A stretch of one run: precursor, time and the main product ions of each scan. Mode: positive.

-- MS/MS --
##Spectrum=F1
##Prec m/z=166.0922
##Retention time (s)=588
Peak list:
124.084 100
125.074 89
149.106 52

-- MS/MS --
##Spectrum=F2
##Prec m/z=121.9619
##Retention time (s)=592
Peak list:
103.959 100
121.963 80

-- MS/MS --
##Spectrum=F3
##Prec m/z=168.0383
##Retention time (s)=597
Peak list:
82.022 76
98.921 73
150.064 85
151.004 63
152.005 100

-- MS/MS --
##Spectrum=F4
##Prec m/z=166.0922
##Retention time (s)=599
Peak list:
124.089 100
125.066 34
148.077 42
151.013 45

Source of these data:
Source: Homo sapiens
Acquired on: maXis
Preparation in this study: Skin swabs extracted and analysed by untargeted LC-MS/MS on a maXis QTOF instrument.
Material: skin swab
Clinical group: healthy
Project: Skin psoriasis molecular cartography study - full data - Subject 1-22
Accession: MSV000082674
